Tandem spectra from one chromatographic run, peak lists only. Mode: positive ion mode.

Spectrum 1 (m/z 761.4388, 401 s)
质荷比|相对强度
86.0977|293
125.0001|650
184.0732|9999
185.0760|1905
759.1435|443

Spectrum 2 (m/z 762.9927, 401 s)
质荷比|相对强度
86.0976|247
124.9997|544
184.0731|9999
185.0761|4122
186.0776|1698
760.1379|568

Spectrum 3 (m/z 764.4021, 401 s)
质荷比|相对强度
86.0968|261
124.9985|557
127.0053|221
184.0735|9999
185.0765|4075
186.0765|3822
187.0782|656
498.3439|284
506.3459|204
578.5134|240
579.5318|5548
623.4987|1092
750.5488|697
760.5906|927
761.1819|251
761.5945|401
762.1362|201
762.5708|276
762.5975|1107
762.7090|201

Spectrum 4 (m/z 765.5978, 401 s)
质荷比|相对强度
184.0727|1013
185.0772|442
185.0903|82
186.0788|584
187.0814|166
188.0816|110
579.5292|601
580.5366|3527
623.5016|97
624.5004|950
765.5977|9999

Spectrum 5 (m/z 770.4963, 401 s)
质荷比|相对强度
184.0716|3220
185.0761|424
629.5366|735
760.5814|5639
761.5855|9999
762.5900|5673
763.5952|211

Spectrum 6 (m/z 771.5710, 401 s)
质荷比|相对强度
146.9800|280
184.0742|1877
577.5466|334
599.5031|1033
628.5408|309
630.5354|232
723.4952|1760
728.4543|333
760.5823|9999
761.5856|666
761.6060|410
762.5710|234
762.6009|520
763.5944|435
771.5665|1572

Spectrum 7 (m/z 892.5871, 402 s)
质荷比|相对强度
184.0735|1063
834.5977|9999

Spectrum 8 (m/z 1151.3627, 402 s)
质荷比|相对强度
760.5809|9999
761.5822|1424
782.5390|481
782.5692|4814
1151.3583|3503

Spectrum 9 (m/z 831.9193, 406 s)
质荷比|相对强度
184.0733|5161
185.0794|533
483.3673|219
484.3608|350
635.5299|533
786.5903|502
810.5983|9408
811.5986|9999
812.6353|227

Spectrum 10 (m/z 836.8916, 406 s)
质荷比|相对强度
86.0984|209
125.0008|517
184.0741|9999
185.0770|4314
186.0785|1716
651.5335|1307
833.9167|1342

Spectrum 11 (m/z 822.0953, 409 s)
质荷比|相对强度
184.0728|2856
506.3633|209
627.5273|269
649.5132|1725
650.5198|937
651.5281|860
652.5355|4987
653.5382|240
763.5960|290
773.5080|1647
774.5106|917
786.5822|456
787.6130|369
792.5578|472
808.5792|435
809.5846|550
810.5985|9999
811.6035|6552
812.6053|206
822.0917|1371

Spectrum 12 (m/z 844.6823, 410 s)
质荷比|相对强度
184.0733|1273
786.5996|9999

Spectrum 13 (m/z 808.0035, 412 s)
质荷比|相对强度
184.0731|2497
267.2692|624
310.3059|304
341.3052|1237
354.2813|682
367.2679|225
385.2751|718
421.2728|207
649.4172|514
649.4739|214
651.5311|6796
652.5374|7123
652.6035|291
652.8309|279
652.9902|344
653.2051|911
653.4065|215
656.9033|301
748.5848|742
749.5871|9999
786.5906|700
786.6097|542
787.5969|532
787.6352|354
792.5491|520

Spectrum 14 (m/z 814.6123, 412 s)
质荷比|相对强度
164.0067|367
184.0730|1783
185.0750|485
186.0775|324
443.2541|213
629.5543|337
651.5341|1158
673.5156|6083
691.5286|321
771.4901|3992
814.6084|9999

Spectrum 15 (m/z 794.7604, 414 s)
质荷比|相对强度
651.5305|1903
652.5347|3127
653.5359|9999

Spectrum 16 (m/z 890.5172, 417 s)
质荷比|相对强度
184.0747|351
367.1973|682
503.1882|218
654.5496|459
705.5700|414
787.4518|3488
787.4958|297
808.5618|251
830.4980|9999
832.5809|238
832.6094|246
890.5093|1203

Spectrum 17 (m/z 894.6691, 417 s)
质荷比|相对强度
184.0731|984
753.5778|3488
836.6125|9999
894.6578|2005

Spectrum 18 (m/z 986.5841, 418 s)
质荷比|相对强度
195.0361|850
651.4697|216
651.5322|9721
791.5583|310
792.5540|9999
803.5762|288
927.5464|258
927.5870|348
986.5809|7914

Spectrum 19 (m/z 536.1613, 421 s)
质荷比|相对强度
73.0509|405
147.0641|1422
149.0431|578
207.0265|454
221.0883|1291
223.0701|471
248.9809|249
265.0280|771
267.0009|387
281.0496|7153
299.0625|3110
326.9637|1142
415.0327|3491
503.1050|3615
519.1254|1798
519.1567|539
536.1638|9999

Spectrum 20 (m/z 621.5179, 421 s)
质荷比|相对强度
59.0634|2401
250.2563|1288
262.2518|5014
280.2579|341
548.4409|2859
621.5192|9999

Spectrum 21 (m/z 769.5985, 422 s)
质荷比|相对强度
341.3037|727
342.3078|652
575.5482|431
627.5329|1245
628.5353|9999

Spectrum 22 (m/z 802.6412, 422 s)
质荷比|相对强度
184.0726|1778
390.2787|496
413.3048|1617
661.5572|407
744.5873|9999

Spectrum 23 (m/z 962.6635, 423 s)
质荷比|相对强度
184.0740|475
195.0362|191
341.3028|84
573.5388|82
574.5318|130
627.5316|1200
768.5634|1827
863.6300|50
959.5357|53
962.6624|9999

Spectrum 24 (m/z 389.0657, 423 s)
质荷比|相对强度
114.9536|215
116.9678|3159
134.9787|562
152.9931|224
195.0356|9999
329.0100|253
371.0595|1267
389.0649|978

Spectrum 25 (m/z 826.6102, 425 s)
质荷比|相对强度
184.0710|1031
185.0736|181
389.3229|99
518.3127|137
532.3431|105
601.5338|148
619.5765|150
627.5381|1412
641.5713|446
725.4907|244
725.5163|325
726.5115|122
747.5122|124
766.6212|334
768.5536|1703
768.6161|126
783.5299|85
784.5831|2030
785.5539|85
785.5666|374
785.5876|938
785.6069|663
786.5771|254
786.5900|184
790.5135|212
790.5359|127
796.5482|128
826.6154|9999

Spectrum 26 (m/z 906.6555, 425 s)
质荷比|相对强度
184.0756|1077
762.5860|247
763.5938|247
784.5847|485
846.5970|1181
848.6146|9999
862.6163|263
880.5945|213
889.3499|481
906.6458|3164

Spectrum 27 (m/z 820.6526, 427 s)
质荷比|相对强度
184.0732|1326
762.5983|9999
820.6489|1538

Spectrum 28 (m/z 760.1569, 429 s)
质荷比|相对强度
124.9989|345
184.0728|9999
741.6210|286

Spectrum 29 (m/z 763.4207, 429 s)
质荷比|相对强度
86.0978|243
125.0001|410
184.0736|9999
185.0761|1028

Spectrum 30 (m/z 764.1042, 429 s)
质荷比|相对强度
86.0974|260
124.9999|507
184.0731|9999
185.0760|2148
761.1506|368

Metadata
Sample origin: Mus musculus
Run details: health: control; material: Retina; method: positive ion mode; genotype: db/m control
Study: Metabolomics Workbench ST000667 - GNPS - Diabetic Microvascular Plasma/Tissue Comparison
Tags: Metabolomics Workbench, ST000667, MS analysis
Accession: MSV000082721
